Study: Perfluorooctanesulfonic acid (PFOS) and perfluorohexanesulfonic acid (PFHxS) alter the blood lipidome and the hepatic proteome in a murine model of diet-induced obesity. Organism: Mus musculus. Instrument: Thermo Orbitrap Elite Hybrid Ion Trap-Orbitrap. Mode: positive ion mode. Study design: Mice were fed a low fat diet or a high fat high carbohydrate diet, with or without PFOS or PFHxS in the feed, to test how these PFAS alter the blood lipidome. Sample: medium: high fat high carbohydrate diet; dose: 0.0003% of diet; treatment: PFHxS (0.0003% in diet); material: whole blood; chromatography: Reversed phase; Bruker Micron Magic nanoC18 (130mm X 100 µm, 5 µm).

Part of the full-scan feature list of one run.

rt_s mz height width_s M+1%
2096 425.157 6.3e4 17 17
2096 489.105 1.5e4 123 21
2105 415.050 5.3e4 16 15
2120 533.096 1.7e4 14 31
2123 425.157 1.1e5 9 16
2125 427.193 1.1e5 9 16
2128 409.163 2.5e5 13 21
2128 387.181 3.8e4 11 16
2133 373.098 5.2e4 111 -
2133 628.192 1.5e4 75 45
2159 376.259 5.2e6 15 25
2159 398.241 2.2e6 15 24
2159 393.286 8.5e4 11 14
2159 773.491 1.5e4 10 42
2183 559.131 4.5e5 88 41
2183 469.081 2.6e5 159 -
2183 488.110 8.2e4 77 -
2183 463.131 3.8e4 26 25
2183 628.193 3.6e4 15 47
2183 471.078 3.3e4 157 15
2183 554.175 2.7e4 15 34
2183 468.145 1.9e4 66 31
2183 760.198 1.8e4 15 72
2183 707.166 1.7e4 17 58
2183 381.280 1.7e4 114 17
2183 431.069 1.7e4 128 -
2187 513.230 9.0e4 15 14
2195 409.176 1.3e6 15 21
2195 387.193 1.1e6 15 22
2195 461.212 2.1e4 15 -
2199 453.173 8.3e4 10 15
2205 437.193 1.6e5 9 21
2205 415.211 4.5e4 9 18
2209 413.074 1.5e5 55 16
2213 380.200 1.5e4 9 20
2216 389.112 2.0e4 59 17
2218 447.100 1.9e4 114 25
2223 539.209 6.4e5 12 26
2223 445.120 2.6e5 369 31
2223 534.254 1.3e5 12 17
2223 517.227 6.1e4 12 18
2226 489.069 2.5e4 74 27
2226 399.058 1.8e4 33 19
2231 599.265 3.7e4 13 27
2231 359.239 2.0e4 13 -
2256 625.245 7.1e4 10 22
2256 620.289 1.7e4 10 27
2262 409.115 3.9e4 129 17
2262 455.120 1.6e4 66 -
2266 470.082 5.7e4 151 -
2266 357.277 2.4e4 13 24
2266 415.282 2.2e4 13 22
2275 561.110 9.3e4 44 29
2275 760.583 3.1e4 167 45
2279 758.567 1.5e4 216 -
2286 394.162 7.3e4 16 14
2288 418.995 2.2e4 154 -
2300 352.340 2.0e4 105 15
2308 487.092 2.0e5 17 30
2335 544.339 2.6e4 49 29
2338 488.092 5.2e4 11 -
2348 577.133 2.8e4 10 29
2368 411.094 1.2e6 23 36
2368 389.112 2.6e4 12 22
2387 628.194 2.8e4 105 -
2391 636.147 1.8e4 86 -
2396 633.149 2.1e5 82 51
2400 593.156 2.0e4 66 -
2433 560.131 8.0e4 42 -
2433 561.128 4.0e4 40 28
2466 486.113 1.3e5 16 -
2466 446.121 1.2e5 14 -
2466 447.117 6.0e4 14 -
2466 487.109 5.7e4 16 17
2479 504.108 1.8e5 24 -
2479 418.996 4.2e4 24 23
2479 635.128 2.4e4 34 42
2479 360.061 1.9e4 14 18
2486 489.055 3.7e5 38 34
2486 475.003 1.9e5 40 -
2486 563.073 9.4e4 26 42
2486 549.021 5.5e4 38 37
2486 577.125 4.3e4 24 39
2486 373.103 1.9e4 24 -
2486 367.992 1.9e4 26 -
2486 637.091 1.7e4 26 57
2490 352.340 1.4e5 20 12
2490 815.213 6.1e4 39 74
2490 505.086 2.0e4 34 34
2490 593.156 1.8e4 25 47
2490 667.175 1.7e4 20 47
2502 637.304 2.9e4 9 33
2502 581.241 1.5e4 9 28
2511 468.145 2.2e4 13 24
2518 469.313 2.4e4 9 21
2528 667.175 2.2e4 11 58
2546 667.175 1.4e4 11 59
2555 559.131 3.3e5 13 35
2555 519.138 6.3e4 27 31
2592 469.081 4.1e4 16 28
